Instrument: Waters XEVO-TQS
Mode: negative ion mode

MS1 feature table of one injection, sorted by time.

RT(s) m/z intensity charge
106 114.982 2.2e6 -
106 255.797 1.6e6 -
108 61.827 1.1e7 -
108 205.659 8.5e6 -
108 60.930 5.9e6 -
108 232.809 5.4e6 -
108 232.874 4.7e6 -
108 234.795 4.5e6 -
108 233.194 4.0e6 -
108 95.321 4.0e6 -
108 187.921 3.5e6 -
108 233.130 3.4e6 -
108 234.474 3.3e6 -
108 159.937 3.2e6 -
108 161.538 3.0e6 -
108 162.050 3.0e6 -
108 204.314 2.9e6 -
108 159.553 2.9e6 -
108 161.858 2.8e6 -
108 188.177 2.7e6 -
108 339.165 2.6e6 -
108 314.194 2.4e6 -
108 215.136 2.3e6 -
108 162.563 2.1e6 -
108 159.425 2.1e6 -
108 187.345 1.9e6 -
108 173.385 1.9e6 -
108 221.668 1.8e6 -
108 147.194 1.7e6 -
108 132.529 1.7e6 -
108 162.242 1.5e6 -
110 61.699 8.3e6 -
110 61.635 7.5e6 -
110 60.674 7.0e6 -
110 60.738 7.0e6 -
110 203.866 6.7e6 -
110 94.809 5.0e6 -
110 95.129 4.8e6 -
110 207.580 4.5e6 -
110 95.257 3.6e6 -
110 123.883 3.3e6 -
110 162.691 3.3e6 -
110 215.072 3.2e6 -
110 339.421 3.2e6 -
110 124.139 3.1e6 -
110 338.973 3.0e6 -
110 187.665 2.9e6 -
110 339.549 2.9e6 -
110 160.257 2.6e6 -
110 115.046 2.6e6 -
110 338.717 2.5e6 -
110 190.162 2.5e6 -
110 339.293 2.4e6 -
110 116.711 2.4e6 -
110 124.075 2.3e6 -
110 218.914 2.2e6 -
110 117.031 1.9e6 -
110 312.721 1.8e6 -
112 205.787 8.8e6 -
112 205.851 8.1e6 -
112 231.081 3.5e6 -
112 147.130 3.2e6 -
112 134.770 3.0e6 -
112 310.672 3.0e6 -
112 189.970 2.9e6 -
112 283.523 2.8e6 -
112 136.435 2.6e6 -
112 190.098 2.5e6 -
112 135.090 2.2e6 -
112 161.922 2.2e6 -
112 114.790 2.0e6 -
112 233.642 2.0e6 -
112 162.178 2.0e6 -
112 117.159 1.9e6 -
112 255.669 1.6e6 -
112 334.363 1.5e6 -
114 205.723 8.2e6 -
114 206.171 7.8e6 -
114 310.736 3.0e6 -
114 189.394 2.9e6 -
114 132.913 2.7e6 -
114 208.220 2.7e6 -
114 136.883 2.1e6 -
114 169.927 2.1e6 -
114 126.061 2.0e6 -
114 134.450 2.0e6 -
114 161.666 2.0e6 -
114 95.385 2.0e6 -
114 299.019 1.9e6 -
114 221.924 1.9e6 -
116 189.906 2.9e6 -
116 146.617 2.5e6 -
116 325.719 2.5e6 -
116 189.586 2.4e6 -
116 146.937 2.3e6 -
116 215.008 2.3e6 -
116 218.786 2.1e6 -
116 236.395 2.1e6 -
116 189.458 2.1e6 -
118 207.772 4.9e6 -
118 223.461 2.8e6 -
118 214.560 2.6e6 -
118 282.883 2.3e6 -
118 207.260 2.3e6 -
118 310.608 2.2e6 -
118 223.397 2.2e6 -
118 235.627 1.6e6 -
120 159.617 2.7e6 -
120 230.504 2.2e6 -
120 230.953 2.1e6 -
120 233.514 1.9e6 -
122 206.107 6.7e6 -
122 207.964 5.2e6 -
122 233.002 4.9e6 -
122 230.824 3.8e6 -
122 234.731 3.7e6 -
122 207.388 3.6e6 -
122 206.684 3.5e6 -
122 207.068 3.0e6 -
122 235.051 2.9e6 -
122 207.132 2.8e6 -
122 188.113 2.6e6 -
122 188.049 2.6e6 -
122 159.809 2.4e6 -
122 283.203 2.3e6 -
122 206.748 2.3e6 -
124 207.516 5.3e6 -
124 232.489 3.8e6 -
124 207.324 3.4e6 -
124 160.065 3.1e6 -
124 206.812 3.1e6 -
124 207.196 3.1e6 -
124 134.514 3.0e6 -
124 207.004 2.8e6 -
124 219.106 2.7e6 -
124 234.282 2.5e6 -
124 237.100 2.3e6 -
124 292.231 1.9e6 -
124 322.646 1.6e6 -
124 278.785 1.5e6 -
126 234.923 4.3e6 -
126 232.361 3.9e6 -
126 223.525 3.6e6 -
126 232.233 3.0e6 -
126 214.624 2.6e6 -
126 224.165 2.2e6 -
126 231.209 2.2e6 -
126 225.830 1.9e6 -
126 118.632 1.5e6 -
128 297.034 4.9e6 -
128 234.987 3.9e6 -
128 223.909 3.8e6 -
128 235.115 3.6e6 -
128 292.295 3.4e6 -
128 224.101 3.1e6 -
128 187.537 3.1e6 -
128 187.793 3.0e6 -
128 224.037 2.9e6 -
128 236.844 2.8e6 -
128 213.535 2.8e6 -
128 169.607 2.5e6 -
128 324.630 2.4e6 -
128 283.587 2.3e6 -
128 236.908 2.2e6 -
128 295.497 2.1e6 -
130 283.331 4.3e6 -
130 234.538 4.1e6 -
130 187.473 3.0e6 -
130 146.745 2.7e6 -
130 232.297 2.5e6 -
130 161.730 2.4e6 -
130 381.487 1.7e6 -
130 213.791 1.6e6 -
130 192.019 1.4e6 -
133 232.938 4.9e6 -
133 234.602 3.4e6 -
133 234.666 3.4e6 -
133 312.465 3.1e6 -
133 230.568 3.0e6 -
133 169.863 3.0e6 -
133 132.657 2.8e6 -
133 187.601 2.8e6 -
133 322.902 2.4e6 -
133 114.790 2.4e6 -
133 282.819 2.3e6 -
133 125.740 2.3e6 -
133 114.662 2.0e6 -
133 236.587 1.8e6 -
133 297.674 1.4e6 -
135 294.600 6.4e6 -
135 294.985 5.9e6 -
135 173.065 4.1e6 -
135 223.973 4.0e6 -
135 231.017 3.8e6 -
135 159.681 3.5e6 -
135 312.529 3.3e6 -
135 189.522 2.6e6 -
135 159.553 2.5e6 -
135 231.145 2.5e6 -
135 168.262 2.2e6 -
135 383.856 2.0e6 -
135 135.154 2.0e6 -
137 294.792 6.4e6 -
137 203.418 5.5e6 -
137 296.970 5.1e6 -
137 189.714 4.9e6 -
137 295.241 4.1e6 -
137 207.900 4.0e6 -
137 292.423 3.9e6 -
137 187.409 3.8e6 -
137 187.985 3.6e6 -
137 189.842 2.9e6 -
137 159.745 2.8e6 -
137 293.256 2.7e6 -
137 322.838 2.4e6 -
137 324.566 2.4e6 -
137 236.972 2.3e6 -
137 283.075 2.3e6 -
137 123.499 2.1e6 -
137 125.869 2.0e6 -
139 204.058 7.0e6 -
139 294.664 6.3e6 -
139 294.857 6.3e6 -
139 294.729 6.2e6 -
139 294.536 6.1e6 -
139 294.472 5.5e6 -
139 294.408 5.4e6 -
139 292.615 4.4e6 -
139 292.359 3.4e6 -
139 169.991 3.3e6 -
139 283.011 3.0e6 -
139 297.418 2.6e6 -
139 169.671 2.4e6 -
139 214.752 2.2e6 -
139 197.142 2.0e6 -
139 298.506 2.0e6 -
139 160.001 1.9e6 -
141 205.403 7.7e6 -
141 205.467 6.9e6 -
141 203.354 5.1e6 -
141 234.859 4.0e6 -
141 205.275 3.8e6 -
141 232.425 3.3e6 -
141 123.947 3.3e6 -
141 162.499 2.2e6 -
141 314.258 2.2e6 -
141 233.770 1.8e6 -
143 204.122 6.2e6 -
143 232.681 4.6e6 -
143 232.617 4.3e6 -
143 173.257 4.2e6 -
143 169.735 3.0e6 -
143 234.923 2.9e6 -
143 297.354 2.4e6 -
143 188.241 2.4e6 -
143 311.632 2.3e6 -
143 283.459 2.3e6 -
143 160.129 2.3e6 -
143 295.433 2.0e6 -
143 134.386 1.8e6 -
143 297.802 1.6e6 -
145 172.616 4.8e6 -
145 223.781 3.6e6 -
145 172.488 3.2e6 -
145 189.650 3.0e6 -
145 173.385 2.8e6 -
145 322.774 2.4e6 -
147 297.098 4.9e6 -
147 189.778 3.7e6 -
147 325.591 3.3e6 -
147 311.440 3.2e6 -
147 234.987 3.0e6 -
147 338.909 2.7e6 -
147 170.183 2.5e6 -
147 169.799 2.2e6 -
147 125.805 2.2e6 -
147 154.942 1.9e6 -
147 216.801 1.8e6 -
149 204.186 7.1e6 -
149 295.177 4.3e6 -
149 204.250 4.3e6 -
149 293.000 4.1e6 -
149 134.898 3.1e6 -
149 135.026 3.0e6 -
149 132.785 2.9e6 -
149 233.450 2.6e6 -
149 125.997 2.6e6 -
149 170.119 2.4e6 -
149 118.952 2.0e6 -
149 234.218 2.0e6 -
149 233.322 1.9e6 -
151 205.595 9.6e6 -
151 205.531 8.0e6 -
151 203.546 6.4e6 -
151 203.482 6.1e6 -
151 205.339 5.1e6 -
151 146.937 3.4e6 -
151 236.395 2.5e6 -
151 125.676 2.4e6 -
151 146.873 2.3e6 -
151 134.578 2.3e6 -
151 338.781 2.0e6 -
151 225.702 1.5e6 -
153 205.979 8.0e6 -
153 123.819 2.7e6 -
153 326.551 2.5e6 -
153 147.194 2.3e6 -
153 223.461 2.2e6 -
153 146.553 1.7e6 -
155 208.028 4.1e6 -
155 208.092 4.0e6 -
155 207.452 3.7e6 -
155 225.830 3.1e6 -
155 233.258 2.6e6 -
155 170.055 2.4e6 -
155 230.953 2.3e6 -
155 125.933 2.3e6 -
155 133.105 2.2e6 -
155 313.617 1.9e6 -
155 312.785 1.9e6 -
157 203.674 7.9e6 -
157 203.738 7.4e6 -
157 207.836 5.0e6 -
157 296.521 4.2e6 -
157 123.691 3.0e6 -
157 194.517 2.9e6 -
157 204.314 2.5e6 -
157 223.397 2.5e6 -
157 233.706 2.4e6 -
157 224.165 1.9e6 -
159 203.610 7.8e6 -
159 203.802 7.1e6 -
159 295.049 6.1e6 -
159 294.921 5.0e6 -
159 172.937 4.5e6 -
159 297.162 3.8e6 -
159 295.305 3.5e6 -
159 295.369 2.9e6 -
159 187.345 2.6e6 -
159 189.970 2.3e6 -
159 132.529 2.2e6 -
159 219.554 2.0e6 -
161 205.915 9.4e6 -
161 136.307 9.4e6 -
161 62.339 5.5e6 -
161 134.706 4.7e6 -
161 292.487 3.9e6 -
161 146.809 3.9e6 -
161 283.075 3.6e6 -
161 123.755 3.6e6 -
161 187.729 3.3e6 -
161 134.514 3.2e6 -
161 187.857 3.2e6 -
161 169.863 3.1e6 -
161 134.642 3.0e6 -
161 297.610 3.0e6 -
161 297.290 2.9e6 -
161 283.395 2.5e6 -
161 163.331 2.5e6 -
161 162.563 2.4e6 -
161 296.265 2.4e6 -
161 276.672 2.4e6 -
161 218.530 2.1e6 -
161 312.977 2.1e6 -
161 235.243 2.0e6 -
161 134.450 1.8e6 -
161 197.334 1.8e6 -
161 322.582 1.6e6 -
163 61.763 1.2e7 -
163 95.321 4.8e6 -
163 95.257 4.5e6 -
163 207.708 4.1e6 -
163 162.627 3.6e6 -
163 215.072 3.4e6 -
163 218.594 3.1e6 -
163 223.653 3.0e6 -
163 114.726 2.7e6 -
163 132.849 2.6e6 -
163 297.482 2.3e6 -
163 125.612 1.9e6 -
163 383.600 1.9e6 -
165 61.955 1.1e7 -
165 203.994 7.0e6 -
165 95.001 5.8e6 -
165 94.681 4.8e6 -
165 213.535 4.4e6 -
165 94.617 4.2e6 -
165 194.773 4.0e6 -
165 338.845 3.1e6 -
165 218.786 3.0e6 -
165 194.581 3.0e6 -
165 133.169 2.8e6 -
165 196.502 2.5e6 -
165 94.489 2.3e6 -
165 187.473 2.1e6 -
165 169.799 2.0e6 -
167 61.186 7.2e6 -
167 60.674 6.1e6 -
167 95.065 5.9e6 -
167 94.745 5.6e6 -
